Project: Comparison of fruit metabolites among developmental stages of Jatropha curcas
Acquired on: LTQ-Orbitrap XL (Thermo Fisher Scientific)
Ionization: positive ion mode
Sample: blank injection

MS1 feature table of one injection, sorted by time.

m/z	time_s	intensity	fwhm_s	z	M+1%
281.248	2815	3.8e5	22	1	24
102.091	2817	9.5e5	18	-	-
325.256	2817	2.4e5	408	-	-
279.232	2817	9.6e4	22	1	19
279.159	2827	6.2e5	14	1	20
205.086	2827	1.5e5	13	1	10
367.264	2831	3.0e5	255	-	-
102.091	2833	7.2e5	13	-	-
787.605	2836	6.9e5	664	-	-
391.284	2852	3.6e5	56	1	28
959.571	2863	1.9e5	41	-	-
613.483	2869	3.5e5	38	1	41
960.575	2869	1.2e5	38	-	-
954.616	2870	5.7e5	34	1	54
102.092	2872	6.3e5	11	-	-
383.259	2876	1.8e5	23	1	21
281.248	2879	2.0e5	23	1	19
102.092	2883	5.7e5	15	-	-
235.177	2883	7.7e4	18	-	-
226.159	2890	6.8e5	13	1	16
329.287	2896	6.8e5	302	1	20
637.541	2896	2.3e5	117	-	-
311.277	2896	2.1e5	281	1	21
297.242	2899	2.5e5	22	-	-
319.224	2899	2.2e5	16	1	16
641.572	2899	1.1e5	86	-	-
279.232	2901	1.3e5	20	1	21
314.269	2901	1.0e5	16	1	19
638.544	2905	9.2e4	129	-	-
788.608	2924	1.8e5	660	-	-
235.185	2928	9.3e4	16	1	16
235.176	2928	9.0e4	9	-	-
327.279	2928	7.7e4	14	-	-
235.175	2928	7.6e4	51	-	-
102.091	2930	5.9e5	7	-	-
102.091	2933	6.1e5	14	-	-
639.557	2945	5.6e5	237	1	44
653.536	2945	5.5e5	76	1	43
362.309	2945	2.6e5	111	-	-
674.594	2945	1.9e5	180	-	-
965.821	2945	1.0e5	62	1	77
327.271	2947	5.9e6	239	1	19
102.091	2947	5.7e5	21	-	-
655.551	2951	1.1e5	40	1	40
675.597	2952	8.6e4	141	-	-
463.131	2974	2.4e5	14	1	6
445.120	2976	8.1e4	16	1	28
1098.887	2979	4.6e5	223	-	-
340.349	2981	9.1e4	60	-	-
235.185	2983	9.6e4	45	-	-
664.606	2985	1.2e5	72	1	47
576.375	2986	7.7e4	13	1	36
338.342	2992	3.8e6	62	1	24
102.091	2992	5.2e5	42	-	-
607.292	2992	4.5e5	31	1	39
1065.637	2992	9.3e4	11	-	-
794.579	2992	9.3e4	47	1	55
650.627	2996	4.5e5	141	1	45
228.232	3006	2.0e5	15	1	14
788.586	3017	9.2e4	35	-	-
556.442	3017	8.5e4	15	1	31
346.285	3021	2.6e5	286	-	-
479.373	3021	1.0e5	33	1	31
345.282	3027	1.2e6	286	-	-
102.091	3027	4.1e5	130	-	-
1099.890	3027	3.1e5	227	1	36
787.583	3027	1.9e5	33	-	-
932.632	3027	7.8e4	44	-	-
512.416	3028	1.0e5	15	1	23
1068.840	3028	9.8e4	216	-	-
468.390	3036	1.1e5	11	1	26
239.237	3042	1.4e5	17	1	15
310.311	3045	2.5e5	42	1	22
424.363	3047	1.2e5	11	1	26
254.248	3049	1.0e5	19	1	21
228.232	3051	7.7e4	17	-	-
363.311	3053	8.6e4	15	1	23
380.337	3053	8.1e4	15	1	29
657.567	3057	2.2e5	129	1	39
319.284	3061	8.3e4	17	1	21
284.295	3068	3.5e5	40	1	19
951.842	3074	3.0e5	228	-	-
596.580	3075	1.9e5	40	1	38
643.588	3079	2.9e5	214	-	-
952.845	3079	2.2e5	221	-	-
1286.170	3079	2.2e5	191	1	101
666.604	3081	1.7e5	299	-	-
235.185	3081	8.6e4	26	1	13
625.577	3092	9.2e4	219	-	-
667.608	3092	7.6e4	199	-	-
461.363	3094	1.4e5	23	1	28
937.863	3101	1.0e5	276	-	-
344.316	3102	1.4e5	18	1	18
1288.175	3102	1.1e5	277	-	-
461.330	3106	1.9e5	233	-	-
644.591	3106	1.1e5	225	-	-
938.866	3108	7.6e4	265	1	33
713.576	3111	1.4e5	173	1	45
1264.128	3111	7.6e4	112	1	87
1025.861	3113	1.4e5	99	1	77
280.264	3119	2.8e5	14	1	17
592.549	3119	1.2e5	14	1	34
628.195	3119	7.6e4	175	-	-
607.292	3122	1.0e5	21	1	42
625.276	3126	9.4e4	609	-	-
699.596	3128	4.4e5	226	1	42
401.290	3128	2.1e5	171	1	23
253.253	3135	2.3e5	21	1	19
336.326	3144	2.2e5	20	1	21
554.176	3151	2.5e5	14	1	31
371.102	3152	2.2e5	12	1	25
519.139	3152	2.1e5	12	1	27
537.150	3152	8.9e4	12	1	23
235.176	3160	1.3e5	11	-	-
235.184	3161	9.0e4	25	-	-
604.406	3169	8.7e4	11	1	32
237.187	3181	7.6e4	1238	-	-
382.029	3186	1.1e5	669	-	-
282.222	3199	9.0e4	12	1	23
236.184	3202	1.0e6	1237	-	-
479.374	3204	8.7e4	23	1	30
381.036	3224	1.6e5	700	-	-
308.001	3224	1.6e5	667	-	-
235.185	3229	8.7e4	37	-	-
235.186	3241	7.9e4	39	1	18
445.368	3245	7.7e4	41	-	-
461.363	3258	8.2e4	18	1	36
267.268	3260	2.3e6	20	1	19
663.454	3260	1.3e5	46	1	39
235.176	3267	8.7e4	15	-	-
792.563	3269	3.1e5	22	1	44
797.519	3269	2.0e5	22	1	43
613.483	3269	1.8e5	22	1	43
102.091	3300	1.8e5	9	-	-
609.281	3304	3.9e6	627	1	36
628.195	3315	1.3e5	13	1	41
429.373	3329	3.7e5	29	1	33
379.039	3332	5.1e5	820	-	-
309.998	3332	1.4e5	674	-	-
282.279	3377	6.4e5	20	1	18
594.564	3377	4.6e5	20	1	37
256.264	3377	2.9e5	20	1	15
568.549	3377	2.3e5	22	1	35
1286.170	3377	2.1e5	104	-	-
1288.175	3377	1.1e5	104	1	41
653.572	3377	1.1e5	120	-	-
685.635	3406	2.8e5	387	1	47
144.982	3415	1.2e6	8	-	-
146.980	3415	5.1e5	8	-	-
